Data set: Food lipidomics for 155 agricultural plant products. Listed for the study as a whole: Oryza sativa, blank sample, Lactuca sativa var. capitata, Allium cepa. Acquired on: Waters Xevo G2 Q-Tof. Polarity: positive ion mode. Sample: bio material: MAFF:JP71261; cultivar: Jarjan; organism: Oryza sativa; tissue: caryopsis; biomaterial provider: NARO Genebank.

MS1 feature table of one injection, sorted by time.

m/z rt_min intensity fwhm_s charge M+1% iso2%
227.1984 2.53 9.0e2 3 - - -
139.0501 2.53 7.9e2 3 - - -
566.3918 2.53 7.1e2 4 - - -
504.3257 2.53 6.0e2 1 - - -
139.0788 2.53 1.2e3 4 - - -
270.2802 2.53 7.3e2 3 - - -
332.2815 2.53 6.9e2 1 - - -
355.3377 2.53 6.6e2 5 - - -
151.0960 2.54 8.5e2 4 - - -
223.1383 2.54 6.1e2 4 - - -
181.1221 2.54 9.4e2 5 - - -
151.0993 2.54 9.0e2 2 - - -
337.3351 2.54 6.5e2 3 - - -
209.1175 2.55 9.6e2 2 - - -
253.1451 2.55 8.9e2 9 - - -
197.1183 2.55 8.3e2 6 - - -
282.2750 2.55 8.1e2 2 - - -
245.1376 2.55 6.7e2 4 - - -
293.1754 2.55 6.7e2 5 - - -
337.2958 2.56 1.5e3 3 - - -
193.1463 2.56 6.3e2 7 - - -
127.0750 2.56 6.1e2 3 - - -
211.1312 2.58 1.6e3 3 - - -
129.1013 2.58 1.3e3 5 - - -
288.1787 2.58 1.1e3 4 - - -
674.4651 2.58 8.0e2 2 - - -
335.2302 2.58 7.6e2 3 - - -
223.1280 2.59 9.2e2 2 - - -
143.1072 2.59 6.3e2 2 - - -
285.1677 2.59 6.2e2 4 - - -
171.1059 2.59 1.3e3 3 - - -
283.2573 2.59 7.3e2 4 - - -
239.1278 2.59 8.2e2 6 - - -
566.3791 2.59 7.1e2 2 - - -
179.1040 2.59 7.0e2 3 - - -
229.1440 2.60 1.2e3 4 - - -
269.2459 2.60 1.1e3 6 - - -
205.0845 2.60 1.0e3 4 - - -
139.0525 2.60 9.3e2 4 - - -
352.3205 2.60 8.7e2 2 - - -
